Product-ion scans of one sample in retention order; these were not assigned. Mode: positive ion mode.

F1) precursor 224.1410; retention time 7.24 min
"165.0552","1000"
"93.0698","299"
"121.0643","298"
"101.9497","251"
"166.0585","97"
"79.0556","74"
"100.1132","44"
"122.0674","42"
"99.9683","40"

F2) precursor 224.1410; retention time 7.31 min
"165.0549","1000"
"93.0704","388"
"121.0659","317"
"101.9503","188"
"79.0556","106"
"166.0575","79"
"119.0499","76"
"122.0699","47"
"58.0650","41"

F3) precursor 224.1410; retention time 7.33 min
"165.0553","1000"
"93.0702","402"
"121.0650","376"
"101.9495","199"
"79.0538","109"
"166.0587","105"
"100.1161","70"
"142.9772","47"
"122.0659","46"
"101.9623","42"

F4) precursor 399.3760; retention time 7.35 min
"296.2953","1000"
"283.2642","211"
"297.2983","190"

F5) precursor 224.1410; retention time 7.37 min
"165.0552","1000"
"93.0707","473"
"101.9517","356"
"121.0662","314"
"166.0576","165"
"79.0549","111"
"99.9692","83"
"94.0721","67"
"119.0476","62"
"137.9653","61"
"100.1120","58"
"91.0551","53"
"60.0809","46"
"182.9654","45"

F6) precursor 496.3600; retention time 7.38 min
"184.0736","1000"
"104.1076","586"
"478.3300","261"
"185.0778","90"
"479.3323","61"
"233.1519","47"

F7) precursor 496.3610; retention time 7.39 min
"184.0740","1000"
"104.1077","621"
"478.3282","250"
"479.3344","80"
"185.0779","74"
"258.1095","42"

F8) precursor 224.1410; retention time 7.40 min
"165.0553","1000"
"121.0652","305"
"93.0707","289"
"101.9510","192"
"79.0553","86"
"100.1109","49"
"166.0578","41"

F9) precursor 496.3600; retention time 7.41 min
"184.0734","1000"
"104.1076","573"
"478.3304","266"
"479.3305","63"
"185.0772","56"

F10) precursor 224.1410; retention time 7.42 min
"165.0554","1000"
"93.0707","383"
"121.0646","323"
"101.9489","172"
"166.0598","114"
"79.0541","109"
"60.0830","58"
"137.9637","44"

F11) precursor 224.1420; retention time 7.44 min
"165.0549","1000"
"93.0708","306"
"121.0660","289"
"101.9510","209"
"166.0583","119"
"79.0568","65"
"141.9320","44"

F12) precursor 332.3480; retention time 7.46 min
"240.2680","1000"
"91.0547","505"
"241.2714","176"

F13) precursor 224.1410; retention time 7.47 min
"165.0549","1000"
"93.0699","354"
"121.0654","255"
"101.9498","236"
"100.1131","81"
"79.0541","65"
"166.0601","63"

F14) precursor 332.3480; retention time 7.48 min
"240.2679","1000"
"91.0551","493"
"241.2687","265"

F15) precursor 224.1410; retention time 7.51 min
"165.0553","1000"
"93.0709","289"
"121.0645","232"
"101.9513","215"
"166.0589","115"
"79.0544","69"
"100.1137","54"
"119.0506","46"
"99.9702","41"

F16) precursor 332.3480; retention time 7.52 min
"240.2695","1000"
"91.0558","535"
"241.2714","207"
"293.2082","56"

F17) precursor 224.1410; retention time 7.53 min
"165.0550","1000"
"121.0647","412"
"93.0703","307"
"101.9508","261"
"166.0582","107"
"79.0536","100"
"142.9773","62"
"58.0638","45"

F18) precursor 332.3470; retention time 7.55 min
"240.2683","1000"
"91.0550","315"
"241.2713","145"
"241.2594","68"

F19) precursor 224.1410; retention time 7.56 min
"165.0552","1000"
"121.0647","379"
"93.0703","344"
"101.9505","220"
"166.0583","134"
"79.0544","84"
"94.0737","74"
"100.1135","55"
"99.9682","44"
"91.0532","41"
"138.9732","41"

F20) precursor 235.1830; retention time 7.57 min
"179.1067","1000"
"180.1094","151"
"195.0894","139"
"138.0659","82"
"57.0689","63"

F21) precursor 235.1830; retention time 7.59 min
"179.1059","1000"
"195.0868","355"
"180.1075","129"
"195.9310","125"
"138.0657","125"
"177.0551","81"
"95.0868","64"
"177.9185","61"
"197.9224","56"
"154.8995","46"
"179.0702","43"

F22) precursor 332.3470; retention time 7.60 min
"240.2695","1000"
"91.0546","461"
"241.2698","134"
"252.8831","85"
"133.0846","83"
"89.0609","75"
"92.0584","62"
"209.0874","54"
"209.1199","51"

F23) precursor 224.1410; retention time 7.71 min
"165.0558","1000"
"93.0703","341"
"121.0658","340"
"101.9515","131"
"79.0556","126"
"166.0596","126"
"119.0500","68"
"91.0527","44"
"100.1136","42"

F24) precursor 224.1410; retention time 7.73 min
"165.0548","1000"
"93.0705","271"
"121.0652","221"
"166.0598","168"
"79.0555","108"
"101.9509","87"
"119.0504","65"
"94.0731","45"

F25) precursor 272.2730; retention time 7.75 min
"62.0596","1000"
"255.2318","619"
"254.2519","535"
"256.2325","319"
"211.2071","236"
"109.0983","169"
"71.0871","159"
"95.0865","130"
"235.1708","120"
"199.1467","108"
"72.0830","105"
"159.1166","90"
"193.1335","88"
"123.0757","87"
"81.0708","82"
"190.0894","75"
"206.1007","73"
"179.0883","73"
"67.0555","73"
"179.1051","71"
"243.2094","67"
"237.8163","62"

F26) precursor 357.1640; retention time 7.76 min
"173.9645","1000"
"185.1291","985"
"102.0895","970"
"187.1110","956"
"186.2067","954"
"296.3033","912"
"105.0351","909"
"236.8589","894"
"149.1299","870"
"339.2057","848"
"106.0544","818"
"341.1081","818"
"343.2474","818"
"317.2183","808"
"229.0776","712"
"247.2363","712"
"289.0539","712"
"315.1945","712"
"268.2979","667"
"96.9966","636"
"107.0731","636"
"204.0876","636"

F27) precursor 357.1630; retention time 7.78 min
"317.2028","1000"
"165.0945","884"
"185.1313","870"
"238.1613","609"
"345.1862","580"
"106.0517","565"
"319.2218","543"
"239.1276","536"
"129.1287","515"
"322.3107","505"
"276.9500","500"
"209.1168","457"
"237.1466","449"
"239.9428","435"
"327.2300","428"
"236.9468","413"
"301.1624","413"
"166.9975","406"
"107.0881","391"
"296.2929","384"
"143.0676","370"
"81.0684","348"

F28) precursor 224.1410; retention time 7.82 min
"165.0552","1000"
"93.0706","378"
"121.0640","314"
"101.9510","133"
"105.0340","96"
"79.0556","58"
"166.0525","53"

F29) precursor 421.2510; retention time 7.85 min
"321.1435","1000"
"146.9821","242"
"221.0552","148"
"322.1487","119"
"203.0469","86"
"341.1728","50"

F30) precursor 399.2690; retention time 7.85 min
"199.0740","1000"
"299.1628","527"
"101.0962","234"
"83.0862","119"
"143.0101","117"
"357.1469","111"
"300.1655","64"
"358.1506","60"
"57.0698","53"

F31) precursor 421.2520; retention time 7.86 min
"321.1442","1000"
"146.9827","344"
"322.1482","184"
"221.0550","181"
"203.0452","117"

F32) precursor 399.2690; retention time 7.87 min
"199.0735","1000"
"299.1624","542"
"101.0965","235"
"357.1446","107"
"143.0114","97"
"83.0859","96"
"300.1648","80"
"200.0765","58"
"98.9839","40"
"243.1009","40"

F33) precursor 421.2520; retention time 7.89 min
"321.1440","1000"
"146.9830","337"
"322.1488","266"
"221.0536","172"
"341.1737","133"
"203.0422","106"
"342.1794","50"

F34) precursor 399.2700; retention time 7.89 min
"199.0731","1000"
"299.1610","663"
"357.1459","467"
"101.0970","240"
"358.1502","168"
"296.2946","132"
"83.0856","128"
"300.1643","107"
"143.0114","107"
"359.1425","87"
"283.2599","83"
"200.0772","75"
"284.2635","59"
"98.9843","55"
"129.0564","52"
"283.2739","51"
"57.0704","47"
"297.3013","46"

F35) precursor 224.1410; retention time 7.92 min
"165.0553","1000"
"93.0699","316"
"121.0660","285"
"101.9494","134"
"166.0568","128"
"79.0573","59"
"58.0670","49"
"119.0494","41"

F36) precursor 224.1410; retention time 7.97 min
"165.0553","1000"
"121.0663","424"
"93.0702","369"
"101.9523","104"
"79.0538","95"
"166.0626","77"
"100.1147","53"
"60.0816","50"

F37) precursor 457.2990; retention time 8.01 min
"211.1331","1000"
"129.0552","793"
"229.1441","708"
"111.0447","319"
"83.0860","247"
"339.1811","170"
"439.2696","156"
"141.0917","138"
"212.1372","127"
"329.2325","127"
"147.0657","122"
"101.0599","101"
"230.1474","101"
"357.1914","88"
"193.1231","78"
"421.2577","62"
"130.0578","61"
"71.0488","54"
"440.2740","53"
"311.2214","53"
"175.1120","42"

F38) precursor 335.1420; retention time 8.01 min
"297.2428","1000"
"153.0754","862"
"159.0861","759"
"125.0162","710"
"241.2724","669"
"135.1176","655"
"83.0850","490"
"219.2136","469"
"149.1348","438"
"72.0439","433"
"193.0895","414"
"317.2069","407"
"256.2558","393"
"282.1474","386"
"81.0710","379"
"252.8815","365"
"173.1344","359"
"323.1874","345"
"125.0947","338"
"181.1178","331"
"266.2587","331"
"293.1372","324"

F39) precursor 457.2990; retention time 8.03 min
"211.1331","1000"
"129.0554","889"
"229.1439","852"
"111.0450","342"
"83.0864","311"
"339.1803","211"
"439.2678","195"
"141.0915","192"
"147.0657","172"
"212.1351","165"
"329.2326","159"
"230.1462","139"
"101.0586","116"
"193.1244","107"
"421.2566","71"
"311.2206","64"
"321.1703","63"
"357.1909","62"
"247.1532","53"
"130.0575","50"
"139.0409","49"
"71.0480","46"

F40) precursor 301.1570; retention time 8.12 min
"212.2379","1000"
"285.1677","530"
"91.0538","515"
"203.0942","498"
"240.2334","396"
"288.1544","330"
"225.1235","278"
"192.9659","244"
"121.0143","237"
"258.1306","204"
"176.1495","192"
"193.1297","192"
"227.1736","192"
"285.1808","187"
"62.0604","181"
"133.0880","161"
"273.1497","161"
"223.0737","157"
"223.1107","149"
"133.1095","146"
"247.2293","143"
"277.7854","143"

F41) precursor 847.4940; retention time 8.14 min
"184.0741","1000"
"677.9540","422"

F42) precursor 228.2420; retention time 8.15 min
"102.0914","1000"
"88.0767","408"
"130.1254","283"
"74.0609","215"
"116.1138","204"
"89.0793","189"
"97.1074","181"
"97.0981","180"
"101.9651","167"
"95.0856","152"
"125.0966","150"
"107.9759","146"
"210.2063","146"
"107.0865","144"
"98.1059","133"
"134.0567","116"
"200.1937","116"
"121.1012","114"
"171.1061","110"

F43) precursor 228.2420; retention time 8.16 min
"101.9633","1000"
"102.0918","884"
"88.0776","769"
"58.0666","599"
"224.1214","530"
"97.1035","478"
"147.1241","429"
"95.0866","391"
"158.0452","386"
"126.0261","364"
"168.0981","359"
"174.1256","321"
"158.9577","320"
"144.1333","316"
"92.0036","310"
"116.1074","300"

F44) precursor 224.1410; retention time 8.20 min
"165.0548","1000"
"93.0696","324"
"121.0662","254"
"101.9505","159"
"166.0584","94"
"79.0555","89"
"119.0509","49"
"91.0537","48"
"138.9724","43"

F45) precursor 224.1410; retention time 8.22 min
"165.0550","1000"
"93.0706","386"
"121.0647","309"
"79.0531","138"
"166.0587","118"
"101.9510","103"
"122.0716","67"
"100.1122","47"
"60.0811","46"
"171.1167","40"
"91.0557","40"

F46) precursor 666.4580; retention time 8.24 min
"184.0738","1000"
"185.0757","82"

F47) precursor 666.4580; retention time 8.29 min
"184.0743","1000"
"185.0788","58"
"89.0597","54"

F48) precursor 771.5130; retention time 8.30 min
"184.0730","1000"
"195.0016","409"
"611.4635","315"

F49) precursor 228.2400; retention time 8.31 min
"116.1060","1000"
"130.1207","936"
"97.1098","904"
"109.1032","788"
"125.0931","749"
"83.0857","733"
"141.0715","684"
"191.0838","635"
"146.9005","562"
"153.0815","546"
"148.9888","472"
"119.9806","456"
"143.0837","423"
"69.0353","391"
"117.0748","366"
"153.0314","366"
"173.0672","358"
"71.0856","350"
"161.0810","342"
"192.1815","342"
"58.0650","334"
"159.0908","334"

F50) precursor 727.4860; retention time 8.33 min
"727.4590","1000"
"727.5554","8"

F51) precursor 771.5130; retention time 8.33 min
"184.0742","1000"
"611.4608","414"
"195.0032","397"

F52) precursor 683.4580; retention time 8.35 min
"184.0744","1000"

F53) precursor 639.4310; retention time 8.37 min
"639.4073","1000"
"639.4859","7"
"639.5218","6"
"639.2858","6"

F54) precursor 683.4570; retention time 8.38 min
"184.0747","1000"

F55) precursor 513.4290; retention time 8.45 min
"495.3456","1000"
"497.3602","671"
"437.3023","552"
"496.3499","416"
"351.1280","388"
"329.2044","308"
"481.3291","286"
"483.3527","268"
"415.2850","262"
"481.3124","238"
"361.2353","199"
"413.2659","184"
"313.2134","175"
"455.3127","173"
"371.1562","149"
"372.2913","145"
"343.2205","140"
"496.3283","138"

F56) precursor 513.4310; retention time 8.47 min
"497.3588","1000"
"495.3429","988"
"481.3256","712"
"437.3015","534"
"361.2355","526"
"351.1316","458"
"496.3402","291"
"195.1048","275"
"455.3179","263"
"443.3361","224"
"313.2180","220"
"413.2626","218"
"228.1212","213"
"482.3392","199"
"387.2483","196"
"413.3085","194"
"276.2180","192"
"437.2851","185"
"261.1468","179"
"71.0964","178"

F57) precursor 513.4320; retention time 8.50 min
"495.3466","1000"
"413.2614","751"
"351.1272","667"
"497.3574","612"
"496.3508","514"
"481.3331","500"
"371.1608","479"
"498.3646","479"
"495.3246","409"
"415.2831","381"
"437.3138","368"
"387.1349","368"
"427.3122","330"
"497.3809","287"
"481.3977","271"
"245.9803","250"
"313.2097","241"
"206.1200","239"
"455.3148","224"
"437.2936","213"
"443.3293","206"
"177.0856","205"

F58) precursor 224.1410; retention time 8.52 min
"165.0551","1000"
"121.0660","420"
"93.0707","318"
"166.0575","125"
"79.0542","70"
"119.0495","53"
"58.0646","53"
"91.0536","48"
"101.9487","45"

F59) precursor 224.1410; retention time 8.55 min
"165.0551","1000"
"93.0712","303"
"121.0647","250"
"166.0577","109"
"79.0564","75"
"119.0502","56"
"101.9513","53"
"147.0765","47"

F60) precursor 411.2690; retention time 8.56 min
"371.1635","1000"
"372.1671","239"
"373.1632","75"

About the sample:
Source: Camellia sinensis
Material: green tea
Title: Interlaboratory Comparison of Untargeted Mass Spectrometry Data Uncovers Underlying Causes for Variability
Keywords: natural products, green tea, comparison
Repository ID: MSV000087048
